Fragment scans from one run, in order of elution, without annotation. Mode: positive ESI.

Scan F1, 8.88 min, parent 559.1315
559.132: 100
517.327: 57
518.323: 45
299.061: 40
281.052: 38
177.087: 36
355.068: 33
356.079: 30
225.044: 29
285.011: 28

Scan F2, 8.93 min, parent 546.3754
546.372: 100
434.247: 65
543.383: 30
322.125: 28
225.082: 23
437.209: 21
544.371: 20
217.125: 19
489.316: 17
115.960: 17

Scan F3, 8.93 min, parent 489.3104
489.313: 100
487.278: 13
97.099: 11
143.068: 9
219.123: 9
296.156: 9
467.983: 8
121.078: 8
432.521: 8
211.132: 8

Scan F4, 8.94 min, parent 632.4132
632.415: 100
460.266: 42
333.984: 39
572.387: 37
320.998: 22
630.394: 21
629.415: 21
269.095: 21
308.153: 19
520.289: 18

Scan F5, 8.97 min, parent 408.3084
250.174: 100
108.041: 58
164.107: 50
94.024: 48
251.184: 48
182.083: 44
221.203: 39
206.149: 37
138.053: 37
133.104: 34

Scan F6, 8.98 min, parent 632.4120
632.414: 100
572.396: 29
460.269: 20
630.396: 19
629.416: 13
461.269: 12
462.274: 12
408.155: 10
377.253: 10
521.294: 10

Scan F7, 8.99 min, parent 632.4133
632.411: 100
460.269: 26
573.396: 20
572.388: 19
629.405: 13
520.287: 13
629.444: 9
333.991: 9
574.394: 9
264.264: 8

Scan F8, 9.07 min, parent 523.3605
523.360: 100
211.095: 46
313.276: 36
267.120: 17
250.258: 15
107.088: 12
203.144: 11
264.128: 11
123.119: 10
152.110: 10

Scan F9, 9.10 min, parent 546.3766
546.376: 100
434.252: 28
276.150: 24
416.243: 23
432.236: 22
243.088: 20
105.031: 18
322.163: 17
235.136: 17
544.366: 17

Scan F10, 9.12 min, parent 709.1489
709.147: 100
357.066: 25
707.515: 19
355.066: 17
224.071: 16
184.075: 16
299.065: 15
226.044: 14
282.297: 13
430.092: 13

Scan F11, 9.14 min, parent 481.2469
481.248: 100
275.080: 19
425.188: 19
478.322: 12
439.290: 12
159.045: 11
233.226: 11
109.103: 11
448.167: 11
284.203: 10

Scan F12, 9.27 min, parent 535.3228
264.268: 100
282.280: 48
535.320: 24
213.071: 22
495.264: 18
193.046: 16
211.062: 14
423.197: 14
233.223: 14
496.270: 13

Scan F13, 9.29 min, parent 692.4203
692.425: 100
551.503: 30
175.131: 30
184.076: 27
446.183: 26
631.408: 25
87.048: 24
465.278: 22
56.079: 21
621.497: 21

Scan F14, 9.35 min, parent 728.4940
184.072: 100
215.143: 33
117.094: 23
244.165: 23
186.122: 23
465.346: 20
273.186: 19
591.530: 18
725.519: 16
242.184: 14

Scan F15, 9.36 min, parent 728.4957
184.074: 100
186.123: 43
591.534: 34
244.165: 21
185.076: 20
447.299: 17
589.552: 13
537.484: 13
157.110: 12
725.437: 12

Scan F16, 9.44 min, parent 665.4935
665.495: 100
264.266: 84
353.230: 38
283.265: 28
300.284: 24
630.624: 21
313.265: 21
663.422: 21
409.244: 20
605.405: 20

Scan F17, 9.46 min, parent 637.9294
87.045: 100
635.369: 91
636.407: 81
211.096: 81
117.091: 65
203.124: 62
634.414: 51
352.174: 48
443.273: 48
271.115: 47

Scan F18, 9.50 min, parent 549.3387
549.337: 100
546.375: 49
547.386: 38
489.314: 30
165.052: 27
166.057: 26
437.216: 26
379.208: 24
434.250: 21
139.074: 20

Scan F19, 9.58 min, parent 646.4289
646.428: 100
234.146: 16
586.409: 16
280.154: 14
534.305: 14
264.269: 10
207.138: 9
474.283: 8
262.140: 8
644.407: 7

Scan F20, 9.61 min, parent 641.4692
280.155: 100
234.150: 49
262.142: 46
477.320: 43
584.393: 31
278.140: 29
235.149: 28
281.155: 26
472.263: 22
232.137: 19

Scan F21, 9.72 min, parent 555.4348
236.127: 100
254.138: 73
252.123: 46
190.122: 43
237.131: 28
391.280: 27
208.130: 25
163.111: 19
303.160: 19
218.120: 17

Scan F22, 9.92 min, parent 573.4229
573.417: 100
223.057: 35
461.302: 29
177.087: 21
248.092: 20
247.100: 20
241.068: 18
266.137: 18
331.232: 17
177.054: 16

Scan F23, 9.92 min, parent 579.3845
579.386: 100
577.364: 58
467.263: 25
497.289: 17
413.262: 13
466.246: 13
468.276: 12
139.110: 10
125.100: 10
123.123: 10

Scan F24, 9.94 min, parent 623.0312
623.034: 100
264.268: 92
282.283: 49
604.595: 39
265.270: 33
620.363: 26
621.420: 24
539.992: 24
620.445: 22
478.006: 20

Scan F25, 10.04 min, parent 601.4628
601.463: 100
421.261: 29
107.086: 14
109.074: 13
205.107: 13
364.781: 12
426.309: 12
243.156: 12
286.908: 12
152.076: 11

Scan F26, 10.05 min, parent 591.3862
591.387: 100
211.060: 31
264.268: 29
310.309: 21
531.374: 17
213.074: 16
479.264: 16
193.051: 15
229.068: 14
267.118: 13

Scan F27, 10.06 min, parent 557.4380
557.439: 100
457.291: 6
301.146: 5
260.071: 4
193.153: 4
397.331: 4
445.205: 4
555.226: 4
321.121: 4
323.140: 4

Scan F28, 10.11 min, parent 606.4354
322.165: 100
276.160: 34
304.154: 30
434.289: 26
323.169: 20
606.438: 20
546.414: 19
305.154: 11
547.425: 10
435.291: 9

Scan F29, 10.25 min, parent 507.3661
507.367: 100
505.356: 18
182.088: 15
256.257: 15
132.079: 12
339.830: 12
264.122: 11
322.943: 10
425.349: 10
209.103: 10

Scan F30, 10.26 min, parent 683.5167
308.151: 100
290.138: 37
280.153: 19
288.119: 19
382.220: 18
269.098: 17
234.148: 16
574.322: 15
365.213: 14
380.204: 12

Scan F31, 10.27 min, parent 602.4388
602.439: 100
225.075: 35
490.313: 33
600.424: 30
488.303: 27
493.269: 20
433.263: 19
179.069: 13
491.315: 12
473.300: 10

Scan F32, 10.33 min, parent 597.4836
264.122: 100
488.301: 31
265.125: 20
262.105: 18
225.074: 17
192.136: 16
376.172: 12
220.093: 12
266.125: 10
216.104: 10

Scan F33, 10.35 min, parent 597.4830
264.121: 100
236.127: 19
265.127: 19
488.294: 19
376.186: 13
264.270: 13
311.309: 12
282.131: 12
265.268: 11
192.138: 10

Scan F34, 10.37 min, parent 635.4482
633.433: 100
635.447: 90
264.267: 41
265.269: 33
523.321: 28
282.283: 25
262.248: 22
620.457: 15
632.435: 14
534.714: 14

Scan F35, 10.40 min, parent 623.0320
264.269: 100
540.010: 78
623.028: 58
265.267: 54
558.016: 50
292.194: 48
353.951: 46
620.367: 33
620.615: 32
619.358: 32

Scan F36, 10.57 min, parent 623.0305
540.005: 100
623.034: 56
264.270: 49
265.271: 46
477.985: 44
282.276: 35
541.014: 34
620.378: 30
619.421: 27
558.015: 27

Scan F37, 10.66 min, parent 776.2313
355.070: 100
299.064: 75
371.101: 69
356.066: 69
223.064: 56
429.092: 55
359.026: 53
184.073: 46
357.071: 34
149.047: 32

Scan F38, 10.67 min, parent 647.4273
264.267: 100
282.279: 51
647.420: 38
265.272: 35
262.254: 17
252.271: 13
479.238: 13
263.256: 13
323.294: 11
278.253: 11

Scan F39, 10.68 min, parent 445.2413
445.243: 100
149.024: 56
399.235: 45
150.021: 20
135.077: 15
165.163: 15
203.173: 15
404.397: 14
116.968: 14
121.025: 14

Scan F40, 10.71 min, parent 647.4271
264.269: 100
647.427: 41
282.281: 38
262.253: 16
479.235: 9
252.268: 8
283.282: 8
389.232: 7
630.613: 6
633.710: 6

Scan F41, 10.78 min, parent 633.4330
633.431: 100
264.269: 74
521.308: 36
631.398: 19
522.317: 18
147.049: 17
409.182: 16
242.847: 16
225.057: 15
151.078: 15

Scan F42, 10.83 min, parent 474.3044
210.058: 100
190.033: 52
474.303: 43
471.323: 22
211.061: 18
212.053: 18
120.044: 18
121.100: 15
109.099: 13
157.024: 13

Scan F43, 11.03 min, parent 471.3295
471.326: 100
284.297: 16
334.818: 15
142.120: 13
100.073: 12
336.840: 12
128.062: 12
289.783: 12
364.173: 11
131.087: 11

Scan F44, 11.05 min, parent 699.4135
699.414: 100
175.133: 11
87.041: 9
645.370: 9
696.515: 9
157.121: 9
282.280: 8
642.455: 8
115.110: 8
115.071: 8

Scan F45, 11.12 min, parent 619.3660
619.369: 100
617.469: 60
264.270: 49
616.576: 48
362.293: 39
265.274: 38
617.580: 35
413.991: 29
496.016: 29
282.280: 29

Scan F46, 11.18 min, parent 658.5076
477.317: 100
225.081: 87
658.509: 63
656.505: 58
123.116: 53
242.284: 49
655.502: 45
461.359: 43
265.070: 38
142.949: 37

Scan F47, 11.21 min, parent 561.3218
561.321: 100
559.381: 58
559.517: 52
310.313: 36
282.274: 22
393.898: 15
519.418: 15
163.003: 14
355.152: 13
263.061: 13

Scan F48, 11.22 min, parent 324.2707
324.272: 100
112.023: 15
166.065: 15
202.875: 14
172.051: 13
198.107: 13
101.028: 12
252.191: 12
277.114: 11
94.065: 11

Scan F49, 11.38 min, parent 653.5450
264.123: 100
264.264: 49
192.140: 34
265.121: 31
265.270: 25
282.135: 24
225.077: 23
283.286: 19
317.215: 19
151.104: 15

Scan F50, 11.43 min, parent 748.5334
748.529: 100
184.071: 27
464.225: 24
688.515: 24
666.538: 23
603.535: 21
605.538: 21
702.402: 21
604.530: 19
440.282: 17

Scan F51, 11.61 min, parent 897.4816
563.227: 100
619.280: 45
675.350: 41
620.301: 27
319.207: 19
171.103: 18
261.165: 17
229.146: 17
255.151: 17
200.118: 15

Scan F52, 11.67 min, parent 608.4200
608.418: 100
606.479: 20
281.282: 15
356.006: 13
234.177: 13
484.016: 12
204.134: 12
495.308: 12
606.523: 12
264.258: 11

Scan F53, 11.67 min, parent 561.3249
561.327: 100
559.380: 59
310.310: 56
264.273: 35
282.280: 35
515.321: 26
281.300: 22
299.307: 22
295.271: 21
558.374: 20

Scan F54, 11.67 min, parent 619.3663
619.365: 100
264.264: 80
598.696: 30
540.001: 28
267.951: 27
82.064: 25
411.266: 25
115.084: 24
334.203: 24
541.001: 23

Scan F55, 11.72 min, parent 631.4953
474.313: 100
530.376: 96
586.439: 50
531.378: 38
475.315: 37
587.444: 34
631.488: 24
476.320: 19
319.235: 16
418.254: 15

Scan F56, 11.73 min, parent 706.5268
124.087: 100
706.529: 47
586.433: 34
530.380: 21
418.255: 18
474.310: 15
704.481: 15
604.377: 15
283.256: 14
286.985: 14

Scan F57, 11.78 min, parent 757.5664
184.073: 100
757.562: 66
146.980: 21
573.481: 21
223.066: 19
355.070: 17
174.128: 16
429.086: 16
197.099: 15
373.089: 15

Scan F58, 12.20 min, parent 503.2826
503.280: 100
457.276: 39
330.250: 16
399.237: 16
399.313: 15
190.123: 13
458.279: 13
211.109: 13
399.273: 13
484.183: 13

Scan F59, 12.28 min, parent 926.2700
371.102: 100
355.070: 91
922.011: 64
299.062: 48
429.089: 48
445.119: 43
297.081: 37
372.101: 33
356.069: 32
359.025: 29

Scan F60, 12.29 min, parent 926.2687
922.011: 100
355.070: 92
371.102: 91
429.089: 70
445.123: 65
299.064: 52
372.103: 47
430.087: 46
357.070: 41
223.064: 37

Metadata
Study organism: Homo sapiens
Mass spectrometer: maXis
Preparation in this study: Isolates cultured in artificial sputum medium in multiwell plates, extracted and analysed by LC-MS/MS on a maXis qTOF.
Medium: artificial sputum medium
Material: culture
Dataset: CF Strains ASM Media
